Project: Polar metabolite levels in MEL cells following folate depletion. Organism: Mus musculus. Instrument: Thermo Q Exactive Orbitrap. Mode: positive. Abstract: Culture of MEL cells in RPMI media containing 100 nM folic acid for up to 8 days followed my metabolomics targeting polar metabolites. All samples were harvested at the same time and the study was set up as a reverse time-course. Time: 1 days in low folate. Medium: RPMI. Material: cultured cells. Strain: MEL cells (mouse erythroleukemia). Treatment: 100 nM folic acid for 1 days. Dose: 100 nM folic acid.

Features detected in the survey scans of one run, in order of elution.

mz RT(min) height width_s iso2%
241.059 2.64 9.2e4 26 -
97.991 2.64 8.6e4 12 -
150.112 2.64 8.4e4 6 -
116.071 2.64 8.3e4 20 -
184.074 2.64 8.2e4 12 -
740.556 2.64 8.2e4 6 -
703.545 2.64 7.7e4 9 -
342.227 2.64 7.1e4 10 -
347.314 2.64 7.1e4 7 -
275.233 2.64 6.9e4 23 -
299.054 2.64 6.9e4 9 -
270.315 2.64 6.7e4 12 -
253.191 2.64 6.3e4 4 -
373.242 2.64 6.1e4 4 -
326.196 2.64 5.6e4 4 -
274.132 2.64 9.8e4 12 -
89.060 2.66 4.3e5 13 -
133.086 2.66 2.3e5 13 -
173.078 2.66 1.9e5 12 -
790.622 2.66 1.0e5 10 -
776.579 2.66 1.0e5 19 -
371.326 2.66 8.8e4 10 -
429.279 2.66 6.1e4 16 -
339.264 2.69 2.7e5 303 -
778.536 2.69 7.8e4 6 -
304.299 2.71 5.2e5 49 -
186.058 2.71 3.2e5 32 -
752.518 2.71 1.2e5 20 -
250.051 2.71 1.0e5 13 -
736.575 2.71 9.4e4 6 -
84.396 2.71 8.5e4 7 -
157.170 2.71 7.9e4 12 -
258.170 2.71 6.5e4 4 -
299.100 2.72 3.6e5 15 -
251.123 2.74 2.7e5 20 -
145.097 2.74 2.0e5 7 -
74.060 2.74 1.9e5 15 -
230.140 2.74 1.7e5 242 -
70.065 2.74 1.6e5 28 -
170.045 2.74 1.6e5 19 -
663.453 2.74 1.5e5 191 -
300.092 2.74 1.4e5 14 -
86.060 2.74 1.0e5 6 -
174.112 2.74 9.6e4 10 -
143.081 2.74 9.3e4 6 -
346.258 2.74 7.9e4 19 -
246.134 2.74 7.4e4 7 -
691.545 2.74 7.0e4 6 -
390.203 2.74 6.6e4 4 -
156.102 2.74 6.1e4 13 -
228.123 2.74 6.0e4 6 -
131.081 2.76 5.1e5 13 -
162.058 2.76 3.5e5 28 -
100.076 2.76 2.2e5 37 -
176.139 2.76 1.3e5 13 -
309.086 2.76 1.2e5 35 -
206.139 2.76 1.2e5 22 -
157.097 2.76 7.1e4 6 -
339.180 2.76 6.8e4 15 -
340.268 2.76 6.1e4 4 -
296.098 2.78 5.6e5 18 -
188.055 2.78 1.4e5 22 -
765.524 2.78 9.2e4 9 -
256.227 2.78 6.2e4 4 -
799.668 2.78 5.8e4 9 -
186.196 2.78 5.5e4 7 -
112.076 2.81 8.7e4 32 -
97.991 2.81 8.2e4 6 -
717.561 2.81 7.5e4 10 -
792.551 2.81 7.4e4 6 -
163.133 2.81 7.0e4 10 -
418.048 2.81 5.7e4 4 -
308.134 2.83 6.8e4 12 -
305.243 2.86 7.5e4 23 -
280.175 2.88 5.1e5 41 -
709.515 2.88 1.8e5 246 -
198.112 2.88 9.8e4 70 -
149.013 2.88 7.4e4 9 -
284.295 2.88 7.1e4 16 -
842.661 2.88 6.2e4 6 -
815.693 2.88 5.6e4 7 -
85.076 2.91 3.1e5 10 -
252.144 2.91 1.2e5 19 -
131.162 2.91 8.9e4 133 -
820.621 2.91 6.1e4 6 -
208.154 2.91 5.8e4 9 -
244.263 2.93 2.3e5 25 -
286.310 2.93 1.8e5 41 -
305.303 2.93 1.5e5 35 -
152.071 2.93 1.5e5 25 -
272.295 2.93 8.9e4 34 -
148.025 2.93 7.4e4 18 -
281.179 2.93 6.9e4 7 -
183.168 2.93 5.9e4 6 -
211.169 2.93 5.8e4 9 -
409.183 2.96 2.0e5 172 -
212.164 2.96 1.1e5 214 -
217.155 2.96 9.8e4 22 -
250.051 2.96 7.6e4 12 -
310.310 2.96 6.7e4 28 -
326.207 2.96 5.8e4 4 -
295.165 2.96 7.1e4 23 -
154.097 2.98 5.9e5 6 -
128.953 2.98 4.9e5 138 -
145.097 2.98 4.4e5 4 -
166.097 2.98 3.8e5 6 -
234.077 2.98 3.4e5 226 -
125.082 2.98 3.3e5 6 -
165.113 2.98 2.8e5 6 -
127.087 2.98 2.7e5 6 -
207.124 2.98 2.3e5 7 -
83.060 2.98 2.1e5 20 -
129.102 2.98 2.1e5 6 -
217.107 2.98 2.1e5 25 -
235.118 2.98 1.4e5 23 -
348.326 2.98 1.4e5 42 -
204.087 2.98 1.4e5 15 -
247.166 2.98 1.4e5 12 -
155.081 2.98 1.4e5 13 -
314.180 2.98 1.4e5 17 -
157.097 2.98 1.3e5 9 -
125.107 2.98 1.1e5 22 -
186.196 2.98 1.0e5 114 -
228.123 2.98 9.3e4 9 -
286.212 2.98 8.9e4 112 -
155.118 2.98 7.8e4 10 -
86.060 2.98 7.5e4 6 -
262.165 2.98 7.2e4 12 -
312.156 2.98 6.9e4 3 -
274.165 2.98 6.8e4 6 -
305.171 2.98 6.5e4 23 -
253.191 2.98 6.2e4 15 -
260.150 2.98 6.1e4 4 -
254.160 2.98 5.9e4 4 -
260.126 2.98 5.7e4 3 -
191.061 3.00 7.5e4 7 -
174.055 3.03 1.3e5 18 -
302.232 3.03 8.6e4 6 -
733.591 3.03 7.9e4 7 -
260.185 3.03 6.9e4 4 -
766.571 3.03 6.2e4 7 -
156.138 3.03 5.7e4 12 -
178.123 3.05 3.6e5 107 -
129.075 3.05 3.5e5 10 -
124.052 3.05 3.2e5 9 -
170.096 3.05 1.7e5 54 -
192.069 3.05 1.2e5 13 -
240.143 3.05 1.2e5 45 -
462.190 3.05 9.4e4 7 -
176.038 3.05 7.8e4 9 -
648.461 3.05 7.6e4 9 -
314.147 3.05 7.4e4 19 -
760.618 3.05 7.4e4 12 -
298.186 3.05 7.2e4 38 -
748.576 3.05 7.0e4 7 -
701.557 3.05 6.4e4 7 -
250.051 3.05 6.4e4 7 -
769.554 3.05 6.2e4 18 -
690.505 3.05 6.0e4 15 -
82.956 3.05 5.9e4 6 -
172.097 3.05 5.7e4 6 -
275.106 3.06 1.6e5 32 -
750.540 3.08 8.7e4 7 -
812.670 3.08 8.0e4 10 -
320.163 3.08 6.8e4 9 -
142.086 3.08 6.2e4 6 -
292.227 3.08 5.6e4 21 -
167.093 3.10 4.4e5 16 -
123.061 3.13 1.1e5 9 -
171.096 3.15 3.0e5 13 -
223.117 3.15 2.4e5 20 -
90.055 3.15 9.3e4 16 -
97.040 3.15 6.4e4 6 -
172.153 3.15 6.0e4 7 -
228.123 3.15 5.6e4 7 -
140.082 3.18 4.7e5 6 -
112.087 3.18 3.4e5 6 -
170.117 3.18 2.8e5 31 -
188.128 3.18 1.9e5 29 -
245.099 3.18 1.9e5 15 -
127.087 3.18 1.8e5 12 -
145.097 3.18 1.8e5 6 -
110.071 3.18 1.5e5 10 -
97.076 3.18 1.2e5 7 -
247.166 3.18 8.7e4 28 -
129.102 3.18 8.5e4 25 -
188.092 3.18 7.3e4 18 -
399.027 3.18 6.8e4 12 -
252.109 3.18 6.6e4 15 -
261.217 3.18 6.1e4 22 -
233.186 3.20 3.4e5 28 -
246.170 3.20 1.3e5 31 -
120.065 3.20 7.3e4 15 -
148.097 3.22 4.2e5 16 -
357.059 3.22 1.2e5 13 -
143.040 3.22 7.1e4 63 -
161.092 3.25 6.1e5 19 -
319.128 3.25 1.9e5 18 -
270.154 3.25 1.1e5 29 -
257.153 3.25 7.1e4 19 -
159.168 3.25 6.2e4 85 -
286.103 3.25 6.4e4 21 -
144.065 3.27 2.7e5 23 -
203.139 3.27 1.6e5 31 -
171.185 3.27 1.1e5 78 -
250.093 3.27 8.7e4 15 -
164.067 3.27 7.5e4 19 -
724.527 3.27 6.6e4 7 -
148.043 3.30 3.5e5 21 -
139.018 3.30 1.7e5 21 -
239.175 3.30 1.6e5 22 -
196.154 3.30 7.5e4 21 -
136.022 3.30 7.1e4 31 -
228.123 3.30 6.1e4 35 -
199.049 3.30 5.9e4 12 -
263.139 3.30 5.8e4 21 -
112.087 3.30 5.8e4 10 -
198.055 3.32 1.2e5 12 -
253.128 3.32 8.2e4 19 -
119.081 3.32 7.5e4 7 -
250.180 3.32 5.7e4 15 -
182.077 3.35 1.3e5 12 -
259.128 3.35 1.2e5 15 -
180.044 3.35 1.1e5 16 -
141.051 3.35 9.6e4 15 -
179.060 3.35 8.6e4 10 -
157.028 3.37 1.6e5 13 -
284.233 3.37 1.4e5 28 -
161.050 3.37 9.7e4 16 -
281.295 3.37 8.1e4 39 -
147.076 3.40 7.8e5 21 -
228.232 3.40 2.7e5 45 -
176.037 3.40 7.0e4 19 -
550.628 3.40 6.0e4 10 -
169.058 3.42 7.8e4 13 -
212.149 3.44 6.9e4 28 -
142.620 3.47 1.4e5 29 -
130.050 3.47 9.3e4 43 -
416.050 3.47 9.1e4 117 -
394.134 3.47 6.4e4 28 -
724.527 3.47 6.2e4 12 -
719.541 3.47 6.1e4 18 -
300.091 3.47 6.0e4 10 -
185.092 3.49 6.0e5 19 -
648.462 3.49 6.8e4 22 -
166.107 3.49 6.6e4 13 -
815.635 3.49 5.9e4 9 -
355.116 3.52 8.3e4 108 -
151.012 3.52 6.5e4 6 -
157.072 3.54 5.6e4 7 -
425.931 3.55 8.6e4 9 -
377.145 3.59 4.6e5 22 -
145.097 3.59 2.0e5 16 -
101.071 3.59 1.1e5 10 -
210.079 3.59 1.1e5 22 -
122.071 3.59 1.1e5 7 -
207.124 3.59 9.6e4 86 -
241.059 3.59 9.1e4 94 -
255.137 3.59 7.6e4 25 -
273.045 3.59 6.6e4 4 -
344.181 3.59 6.5e4 40 -
137.046 3.62 6.7e5 18 -
100.039 3.62 4.5e5 16 -
229.154 3.62 3.8e5 38 -
283.103 3.62 3.2e5 19 -
139.050 3.62 2.9e5 23 -
112.087 3.62 1.7e5 7 -
328.161 3.62 9.5e4 16 -
117.066 3.62 8.5e4 10 -
126.066 3.62 6.8e4 21 -
693.561 3.62 6.7e4 28 -
124.076 3.62 6.7e4 10 -
472.112 3.62 6.6e4 9 -
86.060 3.62 6.0e4 23 -
117.139 3.62 5.8e4 6 -
113.071 3.64 7.7e5 13 -
173.038 3.64 1.7e5 19 -
248.237 3.64 1.0e5 34 -
317.113 3.64 7.5e4 22 -
275.232 3.64 6.4e4 19 -
199.049 3.64 6.3e4 19 -
769.591 3.64 6.2e4 19 -
242.175 3.64 5.5e4 6 -
121.040 3.66 1.7e5 22 -
233.149 3.66 1.1e5 43 -
171.078 3.66 1.1e5 13 -
134.060 3.66 9.0e4 13 -
148.097 3.66 6.0e4 18 -
271.074 3.69 5.6e5 22 -
153.074 3.71 1.3e5 13 -
304.259 3.71 1.2e5 41 -
196.077 3.71 8.1e4 15 -
745.556 3.71 5.6e4 21 -
144.927 3.74 2.1e5 139 -
124.039 3.74 1.8e5 25 -
130.059 3.74 1.1e5 23 -
272.078 3.74 9.8e4 16 -
241.093 3.74 8.9e4 12 -
850.784 3.74 6.6e4 28 -
128.071 3.74 6.4e4 12 -
312.130 3.76 1.6e5 15 -
116.070 3.76 1.3e5 32 -
155.081 3.76 1.1e5 22 -
254.159 3.76 8.8e4 33 -
794.601 3.76 6.8e4 9 -
238.180 3.76 6.5e4 12 -
211.169 3.76 6.4e4 35 -
146.027 3.76 6.1e4 21 -
156.138 3.76 6.1e4 21 -
209.153 3.76 5.7e4 32 -
150.055 3.79 2.8e5 18 -
209.102 3.79 1.0e5 37 -
358.222 3.79 7.1e4 28 -
184.133 3.79 6.4e4 50 -
550.629 3.79 6.3e4 45 -
274.139 3.84 1.5e5 37 -
78.956 3.86 6.0e4 35 -
238.093 3.88 2.6e5 19 -
164.092 3.88 1.2e5 15 -
269.161 3.88 6.5e4 30 -
146.081 3.88 5.8e4 21 -
119.085 3.93 8.4e4 40 -
262.201 3.96 7.0e4 25 -
349.208 3.98 8.4e4 45 -
157.170 4.01 2.0e5 72 -
272.124 4.01 1.7e5 21 -
245.113 4.01 1.2e5 21 -
257.153 4.01 6.6e4 7 -
101.071 4.01 6.6e4 10 -
230.100 4.01 6.2e4 18 -
357.213 4.01 5.7e4 19 -
170.092 4.03 6.3e4 21 -
145.097 4.03 6.3e4 34 -
139.018 4.03 6.1e4 32 -
227.102 4.03 5.9e4 54 -
172.097 4.06 1.3e5 35 -
306.119 4.08 8.2e4 22 -
74.060 4.08 6.2e4 35 -
170.117 4.08 6.0e4 15 -
156.102 4.08 5.6e4 35 -
229.097 4.10 3.7e5 25 -
319.197 4.10 2.0e5 43 -
296.135 4.10 1.2e5 13 -
257.153 4.10 7.5e4 9 -
425.931 4.10 6.6e4 4 -
340.348 4.10 5.7e4 16 -
251.077 4.13 2.3e5 16 -
339.345 4.18 3.8e5 188 -
112.087 4.18 2.5e5 6 -
122.071 4.18 1.4e5 4 -
249.061 4.18 1.2e5 16 -
242.222 4.18 1.1e5 70 -
180.102 4.18 8.3e4 57 -
73.076 4.18 7.1e4 7 -
113.071 4.18 7.1e4 6 -
141.066 4.18 6.0e4 18 -
289.086 4.18 5.8e4 19 -
205.086 4.18 5.6e4 18 -
248.160 4.20 4.4e5 39 -
258.108 4.20 3.9e5 20 -
85.076 4.20 2.5e5 23 -
112.050 4.20 2.1e5 20 -
294.120 4.20 7.2e4 15 -
188.092 4.20 7.1e4 45 -
238.180 4.20 6.3e4 41 -
157.097 4.20 6.1e4 23 -
130.086 4.20 5.8e4 16 -
144.982 4.23 5.7e5 201 -
180.087 4.23 1.5e5 34 -
143.040 4.23 5.7e4 9 -
86.060 4.23 5.6e4 19 -
288.082 4.23 4.6e5 22 -
203.103 4.25 4.0e5 38 -
189.123 4.25 4.0e5 41 -
199.049 4.25 6.8e4 53 -
187.126 4.25 5.6e4 15 -
162.076 4.28 5.7e4 12 -
125.107 4.28 5.5e4 6 -
206.066 4.30 7.2e4 44 -
180.065 4.35 3.1e5 28 -
367.161 4.35 1.6e5 25 -
112.087 4.35 9.4e4 15 -
122.071 4.35 8.3e4 13 -
156.138 4.35 7.0e4 25 -
148.982 4.35 6.8e4 13 -
128.071 4.35 6.7e4 44 -
170.092 4.35 5.8e4 6 -
143.081 4.37 2.9e5 19 -
219.134 4.37 1.4e5 39 -
175.108 4.37 1.3e5 18 -
148.043 4.37 7.3e4 28 -
209.154 4.37 6.2e4 9 -
170.118 4.40 7.2e4 19 -
211.169 4.40 6.6e4 25 -
200.128 4.40 6.3e4 51 -
306.300 4.40 5.6e4 37 -
130.050 4.42 1.7e5 26 -
620.436 4.42 1.4e5 249 -
138.034 4.45 7.5e5 26 -
152.057 4.45 2.5e5 31 -
